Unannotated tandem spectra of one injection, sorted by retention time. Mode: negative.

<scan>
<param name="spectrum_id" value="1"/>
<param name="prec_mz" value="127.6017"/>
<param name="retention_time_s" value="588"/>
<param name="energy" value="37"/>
<m_z>59.0577</m_z>
<intensity>100.0</intensity>
</scan>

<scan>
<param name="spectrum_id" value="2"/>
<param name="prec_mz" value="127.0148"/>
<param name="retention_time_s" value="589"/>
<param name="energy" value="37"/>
<m_z>126.9049 127.0496</m_z>
<intensity>100.0 0.8</intensity>
</scan>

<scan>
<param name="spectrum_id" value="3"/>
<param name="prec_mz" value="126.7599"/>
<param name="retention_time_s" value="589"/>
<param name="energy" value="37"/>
<m_z>126.9052 127.0496</m_z>
<intensity>100.0 0.7</intensity>
</scan>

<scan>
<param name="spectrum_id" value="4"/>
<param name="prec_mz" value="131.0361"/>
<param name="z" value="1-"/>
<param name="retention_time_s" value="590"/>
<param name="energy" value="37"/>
<m_z>67.7076 80.6573 104.0261 115.5976 131.0363</m_z>
<intensity>5.2 5.2 5.8 4.9 100.0</intensity>
</scan>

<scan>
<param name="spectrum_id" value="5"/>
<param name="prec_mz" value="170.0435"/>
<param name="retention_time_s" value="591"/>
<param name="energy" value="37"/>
<m_z>59.9717 78.9141 94.8887 102.0561 170.0475</m_z>
<intensity>3.5 3.9 3.7 100.0 6.7</intensity>
</scan>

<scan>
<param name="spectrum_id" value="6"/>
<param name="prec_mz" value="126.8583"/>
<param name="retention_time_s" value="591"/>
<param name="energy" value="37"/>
<m_z>126.9051</m_z>
<intensity>100.0</intensity>
</scan>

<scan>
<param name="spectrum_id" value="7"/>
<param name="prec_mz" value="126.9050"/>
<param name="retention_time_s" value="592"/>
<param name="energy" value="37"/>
<m_z>126.9051</m_z>
<intensity>100.0</intensity>
</scan>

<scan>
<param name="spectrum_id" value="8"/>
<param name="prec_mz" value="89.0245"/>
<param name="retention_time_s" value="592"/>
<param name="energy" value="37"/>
<m_z>53.1433 56.8358 59.9433 72.7109 78.6990 89.0246</m_z>
<intensity>6.2 5.5 6.3 8.7 5.6 100.0</intensity>
</scan>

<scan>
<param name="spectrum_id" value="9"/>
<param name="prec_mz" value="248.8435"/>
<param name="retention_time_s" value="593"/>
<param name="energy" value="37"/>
<m_z>98.9491 112.9858 126.9051 248.8434</m_z>
<intensity>100.0 11.1 11.0 14.3</intensity>
</scan>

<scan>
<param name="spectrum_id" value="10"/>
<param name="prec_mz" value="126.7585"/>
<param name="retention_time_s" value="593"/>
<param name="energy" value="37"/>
<m_z>126.9051 127.0515</m_z>
<intensity>100.0 1.0</intensity>
</scan>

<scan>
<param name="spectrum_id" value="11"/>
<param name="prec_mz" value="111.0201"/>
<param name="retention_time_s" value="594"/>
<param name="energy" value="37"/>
<m_z>50.7795 51.5026 54.3734 62.3535 64.0192 67.1979 69.8055 71.3546 111.0204</m_z>
<intensity>18.5 17.8 17.9 16.5 35.4 19.0 20.4 100.0 45.5</intensity>
</scan>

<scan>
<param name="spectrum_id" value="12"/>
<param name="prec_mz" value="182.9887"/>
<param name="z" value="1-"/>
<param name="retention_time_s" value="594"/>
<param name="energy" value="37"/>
<m_z>53.6885 68.9958 72.5982 112.9857</m_z>
<intensity>2.0 77.8 2.5 100.0</intensity>
</scan>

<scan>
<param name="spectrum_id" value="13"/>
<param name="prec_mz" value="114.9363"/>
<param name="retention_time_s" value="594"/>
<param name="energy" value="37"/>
<m_z>70.9908 73.0406 99.8897 114.9364</m_z>
<intensity>10.7 2.9 1.8 100.0</intensity>
</scan>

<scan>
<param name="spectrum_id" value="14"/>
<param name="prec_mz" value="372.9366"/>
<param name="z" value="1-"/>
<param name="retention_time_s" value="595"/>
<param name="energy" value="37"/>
<m_z>76.7905 84.3227 126.9052 146.4650 180.3888</m_z>
<intensity>4.9 4.5 100.0 4.7 4.5</intensity>
</scan>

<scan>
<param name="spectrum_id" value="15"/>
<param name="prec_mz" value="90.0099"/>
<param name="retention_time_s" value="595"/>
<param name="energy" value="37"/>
<m_z>65.6413 75.1481 78.2328 90.0098</m_z>
<intensity>10.9 10.3 9.8 100.0</intensity>
</scan>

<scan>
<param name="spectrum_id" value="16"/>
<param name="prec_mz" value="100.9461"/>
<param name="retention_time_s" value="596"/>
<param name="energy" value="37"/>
<m_z>57.0344 84.9513 100.9461</m_z>
<intensity>1.0 4.3 100.0</intensity>
</scan>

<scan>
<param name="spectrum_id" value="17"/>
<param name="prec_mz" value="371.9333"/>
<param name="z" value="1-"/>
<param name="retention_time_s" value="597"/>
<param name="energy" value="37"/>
<m_z>126.9051</m_z>
<intensity>100.0</intensity>
</scan>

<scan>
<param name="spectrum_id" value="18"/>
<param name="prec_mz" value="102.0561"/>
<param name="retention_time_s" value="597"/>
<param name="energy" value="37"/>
<m_z>73.0391 102.0561</m_z>
<intensity>28.2 100.0</intensity>
</scan>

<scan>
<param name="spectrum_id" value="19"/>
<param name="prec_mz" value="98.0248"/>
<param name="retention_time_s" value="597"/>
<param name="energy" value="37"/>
<m_z>77.9748 84.0082 94.1351 98.0248</m_z>
<intensity>30.2 19.3 19.9 100.0</intensity>
</scan>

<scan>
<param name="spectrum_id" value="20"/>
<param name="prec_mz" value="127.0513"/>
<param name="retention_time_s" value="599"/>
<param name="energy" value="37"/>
<m_z>126.9052</m_z>
<intensity>100.0</intensity>
</scan>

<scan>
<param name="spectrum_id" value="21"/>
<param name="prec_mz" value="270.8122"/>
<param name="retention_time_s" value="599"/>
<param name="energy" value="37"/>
<m_z>56.6542 83.6862 95.6314 126.9052 167.6808</m_z>
<intensity>2.1 2.0 2.0 100.0 2.1</intensity>
</scan>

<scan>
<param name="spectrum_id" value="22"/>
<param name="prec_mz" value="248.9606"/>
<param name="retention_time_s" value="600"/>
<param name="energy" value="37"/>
<m_z>98.9491 112.9858 126.9052</m_z>
<intensity>100.0 7.9 10.3</intensity>
</scan>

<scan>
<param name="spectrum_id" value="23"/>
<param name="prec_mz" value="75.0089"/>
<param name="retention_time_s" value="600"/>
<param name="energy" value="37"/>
<m_z>72.9931 75.0087</m_z>
<intensity>6.9 100.0</intensity>
</scan>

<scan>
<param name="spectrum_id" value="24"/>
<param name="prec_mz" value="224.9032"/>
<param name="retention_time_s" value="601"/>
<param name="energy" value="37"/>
<m_z>126.9050 224.9042</m_z>
<intensity>100.0 2.0</intensity>
</scan>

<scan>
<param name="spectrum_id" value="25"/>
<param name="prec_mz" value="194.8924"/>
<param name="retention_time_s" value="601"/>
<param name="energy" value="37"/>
<m_z>126.9050 194.8924</m_z>
<intensity>100.0 3.8</intensity>
</scan>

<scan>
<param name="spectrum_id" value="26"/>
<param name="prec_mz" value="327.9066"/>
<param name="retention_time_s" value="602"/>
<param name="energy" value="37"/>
<m_z>126.9050</m_z>
<intensity>100.0</intensity>
</scan>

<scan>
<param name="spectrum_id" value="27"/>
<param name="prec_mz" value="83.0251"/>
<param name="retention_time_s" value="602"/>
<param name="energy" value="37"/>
<m_z>66.9504 67.6074 72.5529 83.0252</m_z>
<intensity>1.6 1.4 1.9 100.0</intensity>
</scan>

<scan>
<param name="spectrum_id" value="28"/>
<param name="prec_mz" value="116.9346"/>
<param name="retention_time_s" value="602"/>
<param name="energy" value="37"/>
<m_z>65.0142 73.0295 90.0099 116.9348</m_z>
<intensity>10.7 68.9 50.5 100.0</intensity>
</scan>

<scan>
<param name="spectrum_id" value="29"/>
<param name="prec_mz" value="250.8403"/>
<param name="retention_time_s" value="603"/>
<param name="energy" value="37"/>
<m_z>100.9461 126.9053 250.8402</m_z>
<intensity>100.0 10.5 18.0</intensity>
</scan>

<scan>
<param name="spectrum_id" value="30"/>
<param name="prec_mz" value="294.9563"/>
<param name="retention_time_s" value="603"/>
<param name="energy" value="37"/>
<m_z>126.9051</m_z>
<intensity>100.0</intensity>
</scan>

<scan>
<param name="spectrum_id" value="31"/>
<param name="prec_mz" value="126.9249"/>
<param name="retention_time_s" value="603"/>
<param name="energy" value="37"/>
<m_z>126.9049</m_z>
<intensity>100.0</intensity>
</scan>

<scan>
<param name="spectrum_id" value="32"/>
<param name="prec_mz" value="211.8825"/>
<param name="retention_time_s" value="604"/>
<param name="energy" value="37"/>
<m_z>61.9882 126.9051 144.1368 211.8830</m_z>
<intensity>2.7 100.0 2.5 5.6</intensity>
</scan>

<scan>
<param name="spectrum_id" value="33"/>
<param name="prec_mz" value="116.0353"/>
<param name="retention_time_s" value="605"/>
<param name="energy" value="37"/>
<m_z>72.0453 81.9784 89.0144</m_z>
<intensity>5.1 5.9 100.0</intensity>
</scan>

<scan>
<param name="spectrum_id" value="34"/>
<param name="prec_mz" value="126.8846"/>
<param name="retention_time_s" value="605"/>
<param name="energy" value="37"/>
<m_z>126.9051 127.0495</m_z>
<intensity>100.0 1.2</intensity>
</scan>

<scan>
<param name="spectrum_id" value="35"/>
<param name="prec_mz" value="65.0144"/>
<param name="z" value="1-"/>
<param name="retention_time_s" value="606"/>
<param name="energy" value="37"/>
<m_z>64.0066 64.9625 65.0145 65.0682</m_z>
<intensity>6.1 0.6 100.0 1.2</intensity>
</scan>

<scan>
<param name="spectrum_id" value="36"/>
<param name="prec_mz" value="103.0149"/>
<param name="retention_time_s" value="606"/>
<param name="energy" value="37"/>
<m_z>59.0137 59.7626 60.5047</m_z>
<intensity>100.0 2.2 2.1</intensity>
</scan>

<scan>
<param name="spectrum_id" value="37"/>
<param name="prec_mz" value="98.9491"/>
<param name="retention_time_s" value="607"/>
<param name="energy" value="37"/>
<m_z>82.9542 98.9491</m_z>
<intensity>4.8 100.0</intensity>
</scan>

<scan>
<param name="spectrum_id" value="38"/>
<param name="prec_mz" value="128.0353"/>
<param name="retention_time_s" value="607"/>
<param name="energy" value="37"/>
<m_z>78.2868 113.0986 128.0354</m_z>
<intensity>5.9 6.4 100.0</intensity>
</scan>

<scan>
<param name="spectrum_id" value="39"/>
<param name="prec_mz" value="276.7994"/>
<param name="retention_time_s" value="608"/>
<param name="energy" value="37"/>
<m_z>126.9051 276.7994</m_z>
<intensity>100.0 68.7</intensity>
</scan>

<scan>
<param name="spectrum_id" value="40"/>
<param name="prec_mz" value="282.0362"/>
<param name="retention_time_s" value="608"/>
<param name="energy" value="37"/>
<m_z>64.9924 78.9589 140.0122 152.1200 214.0488 247.9499</m_z>
<intensity>3.5 48.9 23.2 4.4 100.0 3.5</intensity>
</scan>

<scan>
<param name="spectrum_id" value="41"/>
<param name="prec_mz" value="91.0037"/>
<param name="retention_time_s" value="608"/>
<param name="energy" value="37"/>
<m_z>50.0031 70.4538 88.1475</m_z>
<intensity>100.0 66.5 71.3</intensity>
</scan>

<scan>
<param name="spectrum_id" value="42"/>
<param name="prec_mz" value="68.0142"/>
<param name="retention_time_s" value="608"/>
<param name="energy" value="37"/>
<m_z>50.0033 68.0142</m_z>
<intensity>89.9 100.0</intensity>
</scan>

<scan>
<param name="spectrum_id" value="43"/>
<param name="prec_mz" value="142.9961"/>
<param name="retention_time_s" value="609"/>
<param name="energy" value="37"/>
<m_z>61.9976 66.9198 75.0088 116.0255</m_z>
<intensity>7.5 7.2 100.0 10.4</intensity>
</scan>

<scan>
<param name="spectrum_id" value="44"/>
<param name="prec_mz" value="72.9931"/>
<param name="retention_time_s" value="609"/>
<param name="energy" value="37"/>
<m_z>63.0279 72.9932</m_z>
<intensity>80.9 100.0</intensity>
</scan>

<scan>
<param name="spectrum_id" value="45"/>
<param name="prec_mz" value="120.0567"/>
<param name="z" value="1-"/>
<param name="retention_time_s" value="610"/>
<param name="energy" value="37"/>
<m_z>59.9005 65.0144 120.0567</m_z>
<intensity>3.8 3.9 100.0</intensity>
</scan>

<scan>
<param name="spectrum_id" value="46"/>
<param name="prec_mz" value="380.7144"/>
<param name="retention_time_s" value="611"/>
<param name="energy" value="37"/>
<m_z>126.9051 380.7148</m_z>
<intensity>100.0 11.4</intensity>
</scan>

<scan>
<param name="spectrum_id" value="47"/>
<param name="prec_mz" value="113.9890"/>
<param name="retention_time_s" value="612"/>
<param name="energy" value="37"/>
<m_z>50.2014 63.0751 81.2657 88.1893</m_z>
<intensity>94.8 85.4 93.0 100.0</intensity>
</scan>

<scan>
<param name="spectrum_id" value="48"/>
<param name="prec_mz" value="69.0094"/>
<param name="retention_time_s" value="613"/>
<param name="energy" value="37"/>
<m_z>51.0067 65.0702 69.0094</m_z>
<intensity>3.3 2.7 100.0</intensity>
</scan>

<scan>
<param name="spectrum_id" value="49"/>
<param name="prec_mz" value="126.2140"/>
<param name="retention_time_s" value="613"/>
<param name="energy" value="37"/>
<m_z>126.0308 126.2095</m_z>
<intensity>100.0 94.0</intensity>
</scan>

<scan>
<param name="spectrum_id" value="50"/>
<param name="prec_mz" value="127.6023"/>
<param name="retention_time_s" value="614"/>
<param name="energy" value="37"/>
<m_z>66.3599 73.2700</m_z>
<intensity>88.8 100.0</intensity>
</scan>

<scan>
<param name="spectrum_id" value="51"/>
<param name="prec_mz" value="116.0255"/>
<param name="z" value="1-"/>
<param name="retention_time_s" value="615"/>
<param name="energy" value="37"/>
<m_z>61.4472 75.2964 79.3037 89.0146 116.0257</m_z>
<intensity>4.7 4.9 4.3 77.6 100.0</intensity>
</scan>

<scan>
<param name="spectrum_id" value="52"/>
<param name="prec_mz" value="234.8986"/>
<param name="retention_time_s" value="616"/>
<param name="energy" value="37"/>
<m_z>82.9850 85.0043 126.9051 167.0438 187.1596 234.8987</m_z>
<intensity>2.8 31.5 100.0 5.7 2.9 3.6</intensity>
</scan>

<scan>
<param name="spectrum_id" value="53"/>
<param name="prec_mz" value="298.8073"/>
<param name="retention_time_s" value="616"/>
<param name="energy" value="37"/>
<m_z>77.0969 88.0618 126.9049 191.8102 215.8381 267.3035</m_z>
<intensity>21.6 23.7 100.0 23.6 28.6 22.2</intensity>
</scan>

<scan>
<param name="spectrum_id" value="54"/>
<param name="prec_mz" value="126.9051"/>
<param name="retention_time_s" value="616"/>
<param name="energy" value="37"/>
<m_z>126.9050</m_z>
<intensity>100.0</intensity>
</scan>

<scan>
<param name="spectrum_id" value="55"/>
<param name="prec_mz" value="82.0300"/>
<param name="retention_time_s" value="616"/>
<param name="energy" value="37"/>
<m_z>72.3523 72.3559 82.0298</m_z>
<intensity>19.8 17.0 100.0</intensity>
</scan>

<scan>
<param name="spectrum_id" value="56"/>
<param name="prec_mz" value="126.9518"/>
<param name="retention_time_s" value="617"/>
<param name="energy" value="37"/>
<m_z>126.9049 127.0514</m_z>
<intensity>100.0 0.6</intensity>
</scan>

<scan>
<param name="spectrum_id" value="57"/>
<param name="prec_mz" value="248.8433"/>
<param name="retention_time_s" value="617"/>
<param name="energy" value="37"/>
<m_z>98.9490 112.9857 126.9050 248.8434</m_z>
<intensity>100.0 4.6 9.3 17.9</intensity>
</scan>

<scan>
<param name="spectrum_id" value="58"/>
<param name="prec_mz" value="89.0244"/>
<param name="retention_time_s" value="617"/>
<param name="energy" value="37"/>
<m_z>53.9031 72.7105 89.0244</m_z>
<intensity>8.3 14.1 100.0</intensity>
</scan>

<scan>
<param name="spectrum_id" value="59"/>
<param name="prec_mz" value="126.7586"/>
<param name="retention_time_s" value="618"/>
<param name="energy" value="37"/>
<m_z>126.7565 126.9050 127.0483</m_z>
<intensity>1.0 100.0 0.9</intensity>
</scan>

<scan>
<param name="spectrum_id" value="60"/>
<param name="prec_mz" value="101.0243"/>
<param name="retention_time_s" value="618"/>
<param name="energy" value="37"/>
<m_z>84.9513</m_z>
<intensity>100.0</intensity>
</scan>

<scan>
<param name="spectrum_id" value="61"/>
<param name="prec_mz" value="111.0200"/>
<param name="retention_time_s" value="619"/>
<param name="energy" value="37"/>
<m_z>62.8863 64.0193 72.3558 79.3525 111.0201</m_z>
<intensity>48.6 48.3 76.5 44.6 100.0</intensity>
</scan>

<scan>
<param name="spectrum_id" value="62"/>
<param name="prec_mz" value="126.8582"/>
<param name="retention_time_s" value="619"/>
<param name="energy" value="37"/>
<m_z>126.9051</m_z>
<intensity>100.0</intensity>
</scan>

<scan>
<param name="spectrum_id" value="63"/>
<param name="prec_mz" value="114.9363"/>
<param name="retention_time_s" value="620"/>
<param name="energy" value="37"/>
<m_z>54.9430 70.9890 73.0409 114.9364</m_z>
<intensity>1.8 15.9 3.1 100.0</intensity>
</scan>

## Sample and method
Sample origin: Mus musculus
Mass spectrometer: Thermo Q Exactive Plus Orbitrap
Time: 60 min after glutamine
Material: primary hepatocytes
Treatment: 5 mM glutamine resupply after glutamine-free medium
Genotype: GLS2 knockout
This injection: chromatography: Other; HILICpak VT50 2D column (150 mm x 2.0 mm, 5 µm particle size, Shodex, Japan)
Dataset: GLS2KO vs WT mouse hepatocytes
